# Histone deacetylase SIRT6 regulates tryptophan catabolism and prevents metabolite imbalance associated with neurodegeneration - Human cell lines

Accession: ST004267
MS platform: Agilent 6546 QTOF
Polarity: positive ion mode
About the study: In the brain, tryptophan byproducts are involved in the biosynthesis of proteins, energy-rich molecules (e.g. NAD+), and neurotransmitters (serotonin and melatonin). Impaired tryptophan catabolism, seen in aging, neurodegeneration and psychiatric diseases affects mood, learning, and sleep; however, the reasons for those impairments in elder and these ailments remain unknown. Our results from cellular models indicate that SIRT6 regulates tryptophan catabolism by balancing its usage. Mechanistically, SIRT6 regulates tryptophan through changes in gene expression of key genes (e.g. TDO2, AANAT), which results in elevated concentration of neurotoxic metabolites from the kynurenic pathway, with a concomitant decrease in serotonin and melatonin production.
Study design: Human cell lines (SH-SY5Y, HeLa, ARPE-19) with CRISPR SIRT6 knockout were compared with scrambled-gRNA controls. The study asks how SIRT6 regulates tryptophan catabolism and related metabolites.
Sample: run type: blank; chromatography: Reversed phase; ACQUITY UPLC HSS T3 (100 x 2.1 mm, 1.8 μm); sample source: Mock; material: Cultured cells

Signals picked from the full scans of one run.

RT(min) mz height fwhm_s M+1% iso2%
7.88 377.214 1.4e4 8 - -
7.88 372.258 1.4e4 8 - -
7.88 253.141 1.2e4 19 - -
7.88 455.734 1.0e4 8 - -
7.88 97.101 9.5e3 14 - -
7.90 877.460 5.1e4 10 43 13
7.90 338.162 5.0e4 5 - -
7.90 333.206 3.3e4 5 - -
7.90 872.504 3.1e4 10 44 -
7.90 197.078 3.0e4 6 - -
7.90 327.171 2.6e4 5 - -
7.90 428.242 2.3e4 10 50 -
7.90 436.755 2.3e4 10 48 -
7.90 101.059 2.1e4 11 - -
7.90 326.216 2.1e4 5 - -
7.90 412.230 1.9e4 11 56 -
7.90 324.693 1.8e4 5 - -
7.90 177.112 1.5e4 10 - -
7.90 259.151 1.4e4 14 - -
7.90 458.212 1.3e4 9 50 -
7.90 279.169 1.3e4 8 - -
7.90 420.742 9.4e3 9 - -
7.92 315.156 3.4e4 5 - -
7.92 122.089 1.3e4 61 - -
7.92 345.152 1.2e4 9 - -
7.92 185.128 1.2e4 5 - -
7.94 629.313 7.0e4 5 - -
7.94 921.485 4.8e4 10 53 16
7.94 916.529 2.9e4 10 40 -
7.94 578.337 1.7e4 6 - -
7.94 480.224 1.6e4 10 48 -
7.94 583.292 1.3e4 5 - -
7.97 170.117 6.1e4 6 - -
7.97 450.255 3.1e4 9 45 -
7.97 458.769 2.7e4 10 60 -
7.97 416.248 2.5e4 5 - -
7.97 434.243 2.3e4 9 54 -
7.97 477.747 1.0e4 8 - -
7.97 442.756 1.0e4 9 63 -
7.97 973.800 1.0e4 14 - -
7.99 360.175 7.2e4 5 37 -
7.99 346.706 3.5e4 5 - -
7.99 349.184 2.9e4 5 - -
7.99 461.246 1.9e4 9 61 -
7.99 675.378 1.4e4 5 - -
7.99 303.177 1.1e4 11 - -
7.99 179.143 1.1e4 74 - -
7.99 779.607 1.0e4 8 - -
7.99 779.517 9.4e3 6 - -
8.01 429.268 6.4e4 5 - -
8.01 483.259 2.2e4 9 50 -
8.01 231.122 1.7e4 5 - -
8.03 965.512 3.4e4 10 44 -
8.03 472.269 3.4e4 10 48 -
8.03 480.782 3.4e4 10 46 -
8.03 673.339 2.7e4 5 - -
8.03 280.190 2.5e4 5 - -
8.03 456.256 2.4e4 10 53 -
8.03 337.170 2.3e4 5 - -
8.03 348.164 2.2e4 5 - -
8.03 960.556 1.9e4 9 57 -
8.03 502.237 1.7e4 10 62 -
8.03 499.760 1.2e4 9 51 -
8.03 622.363 1.2e4 5 - -
8.03 464.769 1.0e4 10 - -
8.03 869.893 9.8e3 23 - -
8.03 281.195 9.2e3 9 - -
8.05 211.144 1.4e4 9 - -
8.05 498.780 9.3e3 9 - -
8.07 251.136 6.9e4 6 - -
8.07 382.188 6.9e4 5 31 -
8.07 368.719 4.4e4 5 - -
8.07 741.386 4.0e4 5 - -
8.07 494.281 3.5e4 9 54 -
8.07 371.197 2.7e4 5 - -
8.07 478.268 2.3e4 10 45 -
8.07 505.272 2.2e4 10 53 -
8.07 881.280 2.0e4 19 - -
8.07 524.250 1.9e4 9 64 -
8.07 368.214 1.6e4 6 - -
8.07 151.112 1.6e4 6 - -
8.07 521.773 1.5e4 8 45 -
8.07 739.636 1.3e4 15 - -
8.07 910.318 1.3e4 14 - -
8.07 789.145 1.2e4 15 - -
8.07 739.823 1.1e4 13 - -
8.07 486.782 9.4e3 8 - -
8.09 991.313 6.4e4 21 - -
8.09 991.438 5.4e4 20 - -
8.09 679.410 5.3e4 5 - -
8.09 502.795 3.5e4 9 20 -
8.09 991.563 3.2e4 20 - -
8.09 933.178 3.2e4 21 - -
8.09 933.235 2.8e4 21 - -
8.09 990.999 2.8e4 21 157 -
8.09 788.945 2.0e4 13 - -
8.09 845.154 2.0e4 13 - -
8.09 788.877 1.9e4 14 - -
8.09 881.222 1.9e4 19 - -
8.09 991.687 1.9e4 20 - -
8.09 789.011 1.8e4 14 - -
8.09 881.168 1.6e4 19 - -
8.09 933.354 1.6e4 21 - -
8.09 520.793 1.5e4 9 - -
8.09 881.334 1.4e4 21 - -
8.09 991.750 1.3e4 15 59 -
8.09 845.009 1.2e4 18 93 -
8.09 910.006 1.2e4 9 - -
8.09 739.761 1.1e4 13 - -
8.09 881.056 1.1e4 23 - -
8.09 986.012 1.1e4 13 - -
8.09 991.807 1.0e4 11 - -
8.09 518.315 9.2e3 6 - -
8.09 985.926 9.2e3 14 - -
8.09 992.869 9.1e3 10 - -
8.09 985.844 9.0e3 11 - -
8.11 991.187 6.5e4 20 - -
8.11 991.375 6.4e4 20 - -
8.11 932.942 4.1e4 20 - -
8.11 933.118 4.0e4 20 - -
8.11 932.883 3.8e4 19 - -
8.11 991.625 2.7e4 20 29 -
8.11 460.275 2.2e4 5 - -
8.11 990.935 2.1e4 20 - -
8.11 932.765 2.1e4 20 - -
8.11 845.297 1.8e4 13 - -
8.11 845.081 1.6e4 16 - -
8.11 845.368 1.5e4 16 - -
8.11 910.164 1.3e4 18 - -
8.11 932.706 1.3e4 19 - -
8.11 910.240 1.2e4 15 - -
8.11 295.212 1.2e4 8 - -
8.11 881.443 1.1e4 11 - -
8.11 739.886 1.1e4 9 - -
8.11 739.574 1.1e4 14 - -
8.11 844.939 9.7e3 11 143 -
8.11 909.934 9.4e3 13 - -
8.13 991.125 6.0e4 20 - -
8.13 404.201 5.3e4 5 - -
8.13 933.001 4.6e4 19 - -
8.13 780.457 4.3e4 5 - -
8.13 933.060 4.2e4 20 - -
8.13 390.732 3.7e4 5 43 -
8.13 282.178 3.4e4 5 - -
8.13 516.295 3.3e4 9 59 -
8.13 524.808 3.2e4 9 52 -
8.13 393.209 2.2e4 5 - -
8.13 527.285 2.1e4 9 58 -
8.13 785.413 2.0e4 5 - -
8.13 500.281 1.9e4 9 58 -
8.13 546.263 1.8e4 9 64 -
8.13 881.113 1.6e4 21 - -
8.13 910.087 1.5e4 14 - -
8.13 543.786 1.3e4 8 - -
8.13 739.699 1.3e4 13 - -
8.13 788.742 1.2e4 13 110 -
8.13 933.408 9.3e3 8 - -
8.15 991.250 7.1e4 20 - -
8.15 932.823 3.0e4 21 - -
8.15 183.099 2.4e4 5 - -
8.15 347.203 2.2e4 10 - -
8.15 933.295 2.1e4 20 - -
8.15 845.225 1.9e4 16 - -
8.15 542.806 1.7e4 6 47 -
8.15 342.248 1.4e4 10 - -
8.15 788.810 1.4e4 15 - -
8.15 540.328 1.2e4 9 - -
8.15 545.285 1.1e4 5 - -
8.15 992.566 9.2e3 13 - -
8.17 384.203 7.2e4 5 39 -
8.17 373.213 6.6e4 5 31 -
8.17 991.062 4.7e4 20 - -
8.17 745.417 4.1e4 5 - -
8.17 538.308 3.4e4 9 - -
8.17 546.821 3.0e4 9 - -
8.17 522.294 2.0e4 9 - -
8.17 568.276 1.9e4 8 - -
8.17 549.299 1.8e4 9 - -
8.17 565.799 1.2e4 9 - -
8.17 204.122 1.2e4 8 - -
8.17 910.013 1.1e4 13 - -
8.17 325.221 9.7e3 8 - -
8.19 426.214 4.1e4 5 - -
8.19 412.746 2.7e4 4 - -
8.19 564.820 1.9e4 8 59 -
8.19 567.298 1.1e4 5 - -
8.22 560.320 3.6e4 9 47 -
8.22 568.834 2.7e4 9 71 -
8.22 544.307 1.7e4 9 45 -
8.22 571.311 1.5e4 9 - -
8.22 881.390 1.5e4 19 - -
8.22 872.907 1.3e4 24 - -
8.22 587.812 1.2e4 6 - -
8.22 933.414 1.1e4 23 - -
8.22 590.791 9.6e3 6 - -
8.22 805.919 9.2e3 20 - -
8.24 392.748 6.0e4 5 - -
8.24 384.235 5.3e4 5 37 -
8.24 406.217 4.4e4 5 - -
8.24 395.225 3.4e4 5 - -
